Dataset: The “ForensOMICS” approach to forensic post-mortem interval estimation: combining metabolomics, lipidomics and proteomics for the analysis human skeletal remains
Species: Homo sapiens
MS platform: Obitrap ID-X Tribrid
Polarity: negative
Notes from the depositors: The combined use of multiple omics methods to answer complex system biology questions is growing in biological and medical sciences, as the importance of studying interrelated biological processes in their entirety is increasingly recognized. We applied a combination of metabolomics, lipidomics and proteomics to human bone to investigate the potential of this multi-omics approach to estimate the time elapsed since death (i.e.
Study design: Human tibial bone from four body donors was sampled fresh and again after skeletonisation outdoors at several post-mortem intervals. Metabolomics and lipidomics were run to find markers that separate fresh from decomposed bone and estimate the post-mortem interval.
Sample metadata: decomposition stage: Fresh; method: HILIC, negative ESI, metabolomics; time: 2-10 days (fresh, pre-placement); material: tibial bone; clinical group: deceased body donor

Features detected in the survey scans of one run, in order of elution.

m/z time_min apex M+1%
667.306 1.62 9.1e4 -
420.989 1.62 8.7e4 -
546.212 1.62 8.4e4 -
525.302 1.62 7.5e4 -
582.250 1.62 7.1e4 -
784.363 1.62 6.0e4 -
724.361 1.62 5.8e4 -
604.222 1.62 5.3e4 -
359.206 1.62 5.3e4 -
756.315 1.62 4.8e4 -
582.363 1.62 4.6e4 -
771.367 1.62 4.0e4 -
493.169 1.62 3.3e4 -
553.223 1.63 1.1e5 -
533.211 1.63 9.2e4 -
710.311 1.63 8.7e4 -
639.309 1.63 8.4e4 -
598.225 1.63 8.2e4 -
461.189 1.63 5.8e4 -
439.193 1.63 5.6e4 -
764.356 1.63 5.5e4 -
519.196 1.63 5.2e4 -
610.245 1.63 5.1e4 -
450.174 1.63 4.9e4 -
655.303 1.63 4.8e4 -
882.417 1.63 4.6e4 -
562.237 1.63 4.5e4 -
615.271 1.63 4.1e4 -
734.346 1.63 3.8e4 -
810.373 1.63 3.5e4 -
451.308 1.63 3.3e4 -
612.297 1.64 1.3e5 -
554.200 1.64 1.1e5 -
432.163 1.64 1.0e5 -
404.168 1.64 8.5e4 -
409.220 1.64 7.5e4 -
662.104 1.64 7.0e4 -
513.229 1.64 6.9e4 -
491.200 1.64 6.8e4 -
567.237 1.64 6.8e4 -
572.265 1.64 6.5e4 -
406.147 1.64 6.4e4 -
388.160 1.64 6.2e4 -
581.216 1.64 6.2e4 -
539.205 1.64 6.2e4 -
441.210 1.64 6.2e4 -
637.291 1.64 5.9e4 -
637.323 1.64 5.9e4 -
510.179 1.64 5.7e4 -
546.242 1.64 5.4e4 -
596.267 1.64 5.3e4 -
498.021 1.64 4.8e4 -
722.344 1.64 4.2e4 -
502.189 1.64 3.8e4 -
584.266 1.64 3.7e4 -
490.228 1.65 1.5e5 -
378.153 1.65 1.4e5 -
443.224 1.65 1.3e5 -
393.226 1.65 1.2e5 -
712.101 1.65 1.2e5 -
479.224 1.65 1.2e5 -
509.234 1.65 1.1e5 -
493.240 1.65 1.1e5 -
596.302 1.65 1.1e5 -
395.242 1.65 1.1e5 -
385.221 1.65 1.1e5 -
382.171 1.65 1.1e5 -
570.287 1.65 1.0e5 -
539.245 1.65 1.0e5 -
441.158 1.65 1.0e5 -
541.204 1.65 1.0e5 -
434.179 1.65 1.0e5 -
503.201 1.65 9.8e4 41
470.223 1.65 9.8e4 -
391.211 1.65 9.8e4 -
594.257 1.65 9.8e4 -
365.208 1.65 9.7e4 -
564.276 1.65 9.6e4 -
610.282 1.65 9.5e4 -
482.184 1.65 9.3e4 -
588.254 1.65 9.2e4 -
442.192 1.65 9.1e4 -
453.209 1.65 9.0e4 -
462.174 1.65 8.8e4 -
538.262 1.65 8.7e4 -
465.246 1.65 8.3e4 -
371.242 1.65 8.0e4 -
584.303 1.65 7.9e4 -
481.204 1.65 7.3e4 -
523.249 1.65 7.2e4 -
530.219 1.65 7.1e4 -
623.314 1.65 6.8e4 -
542.257 1.65 6.5e4 -
507.217 1.65 6.5e4 -
786.377 1.65 6.2e4 -
379.137 1.65 6.2e4 -
606.286 1.65 6.2e4 -
669.319 1.65 6.1e4 -
385.145 1.65 6.0e4 -
556.234 1.65 5.9e4 -
645.277 1.65 5.9e4 -
411.236 1.65 5.9e4 -
516.205 1.65 5.8e4 -
607.323 1.65 5.6e4 -
365.195 1.65 5.6e4 -
398.166 1.65 5.6e4 -
453.245 1.65 5.5e4 -
594.286 1.65 5.5e4 -
425.215 1.65 5.4e4 -
476.190 1.65 5.0e4 -
478.188 1.65 5.0e4 -
569.332 1.65 4.9e4 -
672.294 1.65 4.8e4 -
837.409 1.65 4.7e4 -
663.310 1.65 4.6e4 -
535.383 1.65 4.4e4 -
706.307 1.65 4.3e4 -
427.142 1.65 4.2e4 -
566.256 1.65 4.1e4 -
587.240 1.65 4.0e4 -
412.182 1.66 1.3e5 -
428.213 1.66 1.2e5 -
355.247 1.66 1.1e5 -
499.250 1.66 1.0e5 -
600.297 1.66 1.0e5 -
608.256 1.66 1.0e5 -
485.235 1.66 1.0e5 -
743.203 1.66 9.7e4 -
580.270 1.66 9.7e4 -
525.229 1.66 9.2e4 -
446.179 1.66 8.8e4 -
554.291 1.66 8.5e4 -
368.155 1.66 8.2e4 -
547.249 1.66 8.2e4 -
483.219 1.66 8.1e4 -
509.011 1.66 8.1e4 -
452.212 1.66 8.0e4 -
541.261 1.66 7.9e4 -
475.205 1.66 7.9e4 -
492.206 1.66 7.8e4 -
410.166 1.66 7.7e4 -
471.220 1.66 7.6e4 -
468.207 1.66 7.5e4 -
459.220 1.66 7.4e4 -
598.282 1.66 7.3e4 -
484.202 1.66 7.1e4 -
499.213 1.66 6.7e4 -
821.414 1.66 6.7e4 -
651.344 1.66 6.6e4 -
501.229 1.66 6.6e4 -
463.205 1.66 6.6e4 -
553.260 1.66 6.5e4 -
428.176 1.66 6.4e4 -
439.229 1.66 6.3e4 -
665.325 1.66 6.3e4 -
526.262 1.66 6.2e4 -
408.186 1.66 6.1e4 -
397.257 1.66 6.0e4 -
392.168 1.66 5.7e4 -
535.248 1.66 5.7e4 -
370.258 1.66 5.6e4 -
738.378 1.66 5.5e4 -
356.192 1.66 5.4e4 -
681.321 1.66 5.4e4 -
373.200 1.66 5.4e4 -
610.319 1.66 4.7e4 -
383.205 1.66 4.5e4 -
427.267 1.66 4.3e4 -
413.252 1.66 3.7e4 -
423.200 1.66 3.6e4 -
384.187 1.67 1.3e5 -
424.218 1.67 1.3e5 -
440.213 1.67 1.3e5 -
582.287 1.67 1.2e5 -
469.239 1.67 1.1e5 -
414.197 1.67 1.1e5 -
381.263 1.67 1.1e5 -
483.255 1.67 9.1e4 -
625.447 1.67 8.6e4 -
357.263 1.67 8.4e4 -
653.326 1.67 8.2e4 -
357.205 1.67 8.2e4 -
424.181 1.67 8.1e4 -
400.182 1.67 7.7e4 -
454.192 1.67 7.6e4 -
406.184 1.67 7.5e4 -
444.208 1.67 7.2e4 -
352.219 1.67 6.9e4 -
353.145 1.67 6.6e4 -
667.339 1.67 6.4e4 -
621.297 1.67 6.3e4 -
495.218 1.67 6.2e4 -
695.334 1.67 5.9e4 -
393.152 1.67 5.6e4 -
640.328 1.67 5.5e4 -
551.281 1.67 5.1e4 -
736.363 1.67 5.0e4 -
592.270 1.67 4.9e4 -
536.280 1.67 4.8e4 -
450.195 1.67 4.7e4 -
